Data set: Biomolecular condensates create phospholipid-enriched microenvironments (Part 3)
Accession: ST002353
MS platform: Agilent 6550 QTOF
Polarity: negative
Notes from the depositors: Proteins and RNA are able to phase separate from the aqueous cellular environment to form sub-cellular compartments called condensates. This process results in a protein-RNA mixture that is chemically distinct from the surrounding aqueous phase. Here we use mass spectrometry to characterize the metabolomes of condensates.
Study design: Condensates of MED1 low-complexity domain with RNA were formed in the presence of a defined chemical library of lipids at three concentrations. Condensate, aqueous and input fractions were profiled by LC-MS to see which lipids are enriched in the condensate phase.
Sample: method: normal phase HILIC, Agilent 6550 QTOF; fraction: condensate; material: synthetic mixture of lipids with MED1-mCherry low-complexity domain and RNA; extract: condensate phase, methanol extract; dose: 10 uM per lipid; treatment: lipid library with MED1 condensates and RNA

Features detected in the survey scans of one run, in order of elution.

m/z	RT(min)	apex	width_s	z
257.139	9.24	1.1e4	17	-
227.092	9.24	1.1e4	17	-
332.025	9.24	9.4e3	7	-
403.020	9.25	4.1e4	8	-
141.017	9.25	3.1e4	24	-
138.986	9.25	2.9e4	21	-
210.932	9.25	1.9e4	5	-
72.993	9.25	1.8e4	20	-
237.112	9.25	1.7e4	19	-
119.035	9.25	1.5e4	67	-
132.924	9.27	4.8e4	22	-
427.654	9.29	5.5e4	7	2
327.080	9.29	3.2e4	5	-
742.236	9.29	3.1e4	5	-
428.653	9.29	2.6e4	6	-
820.213	9.29	2.2e4	5	-
399.694	9.30	5.0e4	7	2
606.271	9.30	3.3e4	7	-
104.035	9.30	2.8e4	7	-
654.350	9.32	3.3e4	6	-
406.702	9.34	3.6e4	5	-
1425.325	9.42	3.8e4	9	2
1323.720	9.45	2.8e4	8	-
554.309	9.49	3.6e4	20	-
894.001	9.52	4.8e4	8	2
770.384	9.54	5.3e4	10	-
157.123	9.54	2.4e4	16	-
320.114	9.55	2.2e4	7	-
406.702	9.59	5.0e4	13	2
359.037	9.62	4.7e4	9	-
339.046	9.62	3.0e4	9	-
360.999	9.63	4.0e4	12	-
247.094	9.65	5.2e4	14	-
234.005	9.65	3.1e4	20	-
289.264	9.65	2.2e4	6	-
1092.485	9.65	1.7e4	4	-
323.020	9.65	1.7e4	5	-
455.757	9.67	4.7e4	10	2
123.044	9.67	2.8e4	8	-
252.015	9.67	2.7e4	9	-
